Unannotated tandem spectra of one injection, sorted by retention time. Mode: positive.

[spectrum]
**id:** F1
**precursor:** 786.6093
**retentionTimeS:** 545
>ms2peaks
786.5995 | 39
185.0761 | 5
184.0725 | 100
86.0965 | 2

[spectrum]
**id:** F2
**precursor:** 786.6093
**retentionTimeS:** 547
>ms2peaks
786.5997 | 33
185.0758 | 5
184.0728 | 100

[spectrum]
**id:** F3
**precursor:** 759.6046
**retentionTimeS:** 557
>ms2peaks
185.0756 | 5
184.0729 | 100

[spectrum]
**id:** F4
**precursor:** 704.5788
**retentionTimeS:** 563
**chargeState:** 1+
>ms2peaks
704.5769 | 23
185.0753 | 18
184.0724 | 100
104.1068 | 3

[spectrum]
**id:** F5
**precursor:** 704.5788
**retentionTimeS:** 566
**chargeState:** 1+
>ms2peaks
704.5762 | 18
185.0756 | 19
184.0725 | 100

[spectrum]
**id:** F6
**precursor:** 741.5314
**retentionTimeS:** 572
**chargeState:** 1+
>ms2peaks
741.5284 | 100
683.4571 | 8
683.3926 | 1
682.4525 | 34
558.4645 | 4
300.2910 | 2
233.1848 | 1
162.9546 | 10
104.1056 | 2
87.0978 | 1
86.0961 | 7

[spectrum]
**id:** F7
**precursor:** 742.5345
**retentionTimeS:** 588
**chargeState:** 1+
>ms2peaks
742.5326 | 100
684.4643 | 9
684.3148 | 1
683.4556 | 35
682.4561 | 3
560.4648 | 1
559.4664 | 4
184.0757 | 4
164.9537 | 1
162.9534 | 2
86.0970 | 5
40.9615 | 1

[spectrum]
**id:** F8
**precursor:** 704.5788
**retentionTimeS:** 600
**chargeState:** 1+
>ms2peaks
704.5770 | 20
185.0763 | 11
184.0732 | 100

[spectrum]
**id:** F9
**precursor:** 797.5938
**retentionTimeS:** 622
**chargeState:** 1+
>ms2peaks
797.5905 | 100
762.5443 | 1
739.5136 | 4
738.5165 | 17
738.4503 | 2
737.4930 | 1
714.4984 | 1
713.4983 | 2
614.5213 | 1
614.4579 | 1
486.5510 | 1
184.0720 | 17
164.9509 | 1
162.9554 | 6
112.8956 | 1
104.1046 | 1
86.0959 | 4

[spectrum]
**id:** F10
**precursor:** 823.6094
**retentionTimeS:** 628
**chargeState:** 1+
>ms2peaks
823.6074 | 100
765.5356 | 4
764.5319 | 18
740.5075 | 1
739.5127 | 2
640.5399 | 2
162.9545 | 4
86.0957 | 2

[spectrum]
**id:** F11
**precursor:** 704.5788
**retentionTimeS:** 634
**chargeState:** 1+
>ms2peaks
704.5774 | 18
185.0755 | 20
184.0726 | 100

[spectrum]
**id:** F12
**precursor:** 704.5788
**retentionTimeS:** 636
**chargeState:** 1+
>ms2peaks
704.5768 | 22
185.0762 | 15
184.0723 | 100

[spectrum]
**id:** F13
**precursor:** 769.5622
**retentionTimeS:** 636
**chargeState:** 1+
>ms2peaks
769.5596 | 100
711.4910 | 6
710.4840 | 28
586.4991 | 1
432.6730 | 1
184.0726 | 1
162.9535 | 2
86.0961 | 3

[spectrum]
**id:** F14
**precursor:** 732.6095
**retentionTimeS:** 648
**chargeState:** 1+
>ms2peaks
732.6094 | 29
185.0750 | 18
184.0725 | 100

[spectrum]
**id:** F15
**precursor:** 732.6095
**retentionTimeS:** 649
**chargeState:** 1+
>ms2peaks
732.6076 | 31
185.0764 | 15
184.0726 | 100

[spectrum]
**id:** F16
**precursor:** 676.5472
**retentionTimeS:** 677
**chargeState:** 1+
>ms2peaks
676.5457 | 18
185.0758 | 10
184.0728 | 100

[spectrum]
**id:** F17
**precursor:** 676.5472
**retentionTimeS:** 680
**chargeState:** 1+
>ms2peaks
676.5463 | 16
185.0760 | 17
184.0728 | 100

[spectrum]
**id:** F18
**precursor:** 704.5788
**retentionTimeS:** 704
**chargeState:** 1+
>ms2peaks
704.5764 | 22
185.0766 | 12
184.0724 | 100

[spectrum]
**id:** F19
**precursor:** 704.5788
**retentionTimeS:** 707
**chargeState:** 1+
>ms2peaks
704.5768 | 21
185.0759 | 14
184.0727 | 100
104.1064 | 2

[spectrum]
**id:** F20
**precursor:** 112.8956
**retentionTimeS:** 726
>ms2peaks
112.8951 | 85
43.0173 | 43
41.0642 | 4
41.0389 | 100

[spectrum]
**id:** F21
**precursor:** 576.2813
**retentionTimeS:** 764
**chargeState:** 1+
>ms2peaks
519.3223 | 15
518.3217 | 100
518.1299 | 2
459.2479 | 28
264.0453 | 3
184.0662 | 2
104.1066 | 29
86.0954 | 4
60.0810 | 3

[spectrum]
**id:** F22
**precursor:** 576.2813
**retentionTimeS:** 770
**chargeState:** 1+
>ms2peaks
576.2807 | 6
519.3234 | 10
518.3216 | 100
459.2466 | 29
104.1073 | 37

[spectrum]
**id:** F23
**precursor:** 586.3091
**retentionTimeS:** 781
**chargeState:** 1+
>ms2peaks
519.3268 | 22
518.3204 | 100
459.2460 | 19
437.1977 | 6
372.7368 | 4
371.2259 | 2
104.1066 | 52
86.0977 | 3

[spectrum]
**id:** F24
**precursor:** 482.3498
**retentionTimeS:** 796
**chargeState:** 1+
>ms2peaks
464.3127 | 4
185.0747 | 2
184.0727 | 33
105.1091 | 3
104.1069 | 100
86.0964 | 4
60.0819 | 3

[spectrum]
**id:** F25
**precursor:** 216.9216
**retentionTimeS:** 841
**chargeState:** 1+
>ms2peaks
90.9744 | 11
80.9478 | 100

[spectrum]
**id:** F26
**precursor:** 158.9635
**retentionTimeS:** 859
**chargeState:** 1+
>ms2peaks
144.0786 | 32
90.9758 | 92
46.9872 | 100

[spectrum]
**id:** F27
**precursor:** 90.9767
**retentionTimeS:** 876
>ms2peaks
65.0644 | 2
65.0378 | 50
46.9873 | 100

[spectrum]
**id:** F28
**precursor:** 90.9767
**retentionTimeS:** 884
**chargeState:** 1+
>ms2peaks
65.0387 | 23
46.9873 | 100

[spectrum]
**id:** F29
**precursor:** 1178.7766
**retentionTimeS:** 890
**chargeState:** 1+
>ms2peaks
1178.7771 | 15
1145.2808 | 10
1144.7864 | 13
1111.7920 | 5
1111.2863 | 4
1110.7871 | 29
1095.2751 | 4
1087.3372 | 4
1077.2920 | 8
1076.7977 | 31
1043.8062 | 10
1043.3108 | 9
1042.8036 | 89
1042.5105 | 4
1009.8202 | 4
1009.3090 | 9
1008.8089 | 23
975.8192 | 8
975.3226 | 9
974.8132 | 75
940.8171 | 16
907.8094 | 4
907.5136 | 3
906.8284 | 100
839.8264 | 4
838.8393 | 49
770.8500 | 58
702.8638 | 27
634.8728 | 25
566.8796 | 10
498.8968 | 10
430.9110 | 30
362.9261 | 28
294.9322 | 5
226.9506 | 68
158.9621 | 8

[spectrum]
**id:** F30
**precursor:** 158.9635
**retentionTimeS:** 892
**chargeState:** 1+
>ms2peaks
90.9770 | 100
90.9600 | 27
46.9870 | 7

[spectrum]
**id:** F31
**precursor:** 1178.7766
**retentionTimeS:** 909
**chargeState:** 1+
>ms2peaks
1178.7683 | 13
1145.2693 | 5
1144.7800 | 8
1111.7855 | 8
1111.2833 | 9
1110.7833 | 52
1077.3002 | 17
1076.7904 | 34
1043.8047 | 6
1043.3058 | 6
1042.7972 | 64
1009.3013 | 8
1008.8046 | 31
975.8085 | 6
975.3163 | 8
974.8082 | 51
941.3191 | 8
940.8178 | 13
907.8355 | 4
907.3293 | 6
906.8221 | 100
872.8405 | 4
839.8265 | 3
838.8362 | 41
771.8499 | 3
770.8486 | 63
702.8606 | 24
634.8735 | 19
607.9373 | 3
566.8856 | 17
498.9011 | 12
430.9089 | 13
362.9286 | 14
294.9345 | 4
226.9510 | 33
158.9639 | 5

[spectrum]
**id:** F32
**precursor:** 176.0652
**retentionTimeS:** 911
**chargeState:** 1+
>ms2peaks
176.0630 | 100
130.0691 | 64
117.0560 | 28
60.0813 | 35

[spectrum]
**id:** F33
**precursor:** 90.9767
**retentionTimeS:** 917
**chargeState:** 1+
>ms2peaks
65.0379 | 100
63.0240 | 56
62.9284 | 19
46.9856 | 26

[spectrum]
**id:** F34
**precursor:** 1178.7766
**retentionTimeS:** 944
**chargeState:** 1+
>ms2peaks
1178.7750 | 18
1145.2678 | 5
1144.7819 | 7
1111.7963 | 4
1111.2919 | 17
1110.7852 | 45
1077.2990 | 8
1076.7898 | 26
1043.8030 | 13
1043.4048 | 4
1043.3041 | 19
1042.7991 | 100
1009.3152 | 11
1008.8085 | 32
975.8049 | 3
975.3110 | 8
974.8146 | 47
941.3205 | 6
940.8204 | 17
907.8273 | 7
907.3223 | 8
906.8232 | 81
872.8349 | 6
839.8344 | 6
838.8314 | 42
771.8502 | 3
770.8479 | 41
702.8620 | 29
634.8733 | 17
566.8845 | 16
498.8989 | 15
430.9135 | 19
362.9271 | 13
227.9540 | 8
226.9510 | 41
158.9619 | 6

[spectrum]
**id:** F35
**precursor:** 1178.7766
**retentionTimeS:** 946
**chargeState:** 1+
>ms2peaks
1178.7659 | 16
1145.2902 | 3
1144.7782 | 13
1111.7903 | 4
1111.2771 | 6
1110.7869 | 40
1077.3000 | 8
1076.7897 | 26
1043.8005 | 6
1043.2987 | 8
1042.8014 | 94
1009.3054 | 7
1008.8073 | 36
975.8236 | 6
975.3057 | 7
974.8111 | 50
941.8223 | 3
941.3254 | 4
940.8148 | 16
907.8305 | 7
907.3123 | 2
906.8251 | 100
872.8424 | 2
839.8506 | 4
838.8347 | 41
771.8542 | 5
770.8503 | 56
702.8632 | 26
634.8732 | 21
566.8839 | 10
498.8990 | 14
430.9130 | 26
362.9250 | 15
294.9423 | 2
226.9504 | 51
158.9639 | 5

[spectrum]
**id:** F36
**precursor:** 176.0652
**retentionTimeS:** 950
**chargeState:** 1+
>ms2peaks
176.0642 | 68
117.0551 | 35
108.0814 | 28
60.0799 | 100
57.0329 | 72
43.0542 | 89

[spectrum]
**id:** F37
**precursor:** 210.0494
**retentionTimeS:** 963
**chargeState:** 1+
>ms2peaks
118.9943 | 97
63.0055 | 4
62.9814 | 100

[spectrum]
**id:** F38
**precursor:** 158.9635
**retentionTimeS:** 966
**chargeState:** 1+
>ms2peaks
91.2426 | 6
90.9766 | 100
72.0814 | 26
46.9876 | 13

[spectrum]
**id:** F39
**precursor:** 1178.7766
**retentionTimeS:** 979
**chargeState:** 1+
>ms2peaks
1178.7695 | 21
1144.7614 | 6
1111.7842 | 3
1111.2845 | 10
1110.7848 | 59
1077.8057 | 4
1076.7975 | 29
1043.7994 | 8
1043.2972 | 15
1042.7963 | 100
1009.2939 | 9
1008.8079 | 28
975.8177 | 9
975.2961 | 10
974.8165 | 52
941.8038 | 8
940.8239 | 15
940.5363 | 4
907.8211 | 6
907.3133 | 4
906.8221 | 97
872.8325 | 7
839.8218 | 7
838.8384 | 53
804.8542 | 5
771.8472 | 8
770.8504 | 50
703.8618 | 5
702.8561 | 27
634.8786 | 24
566.8907 | 11
498.9011 | 15
431.9133 | 7
430.9129 | 21
362.9270 | 17
226.9514 | 35

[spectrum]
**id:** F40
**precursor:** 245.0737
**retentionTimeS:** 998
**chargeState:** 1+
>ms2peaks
245.0720 | 59
155.0955 | 7
155.0779 | 12
155.0409 | 100
147.1152 | 44
41.0387 | 11
40.9605 | 24

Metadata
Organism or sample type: Homo sapiens
Mass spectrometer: 6545 Q-TOF LC/MS
Sample: dose: 15 uL injection
Dataset: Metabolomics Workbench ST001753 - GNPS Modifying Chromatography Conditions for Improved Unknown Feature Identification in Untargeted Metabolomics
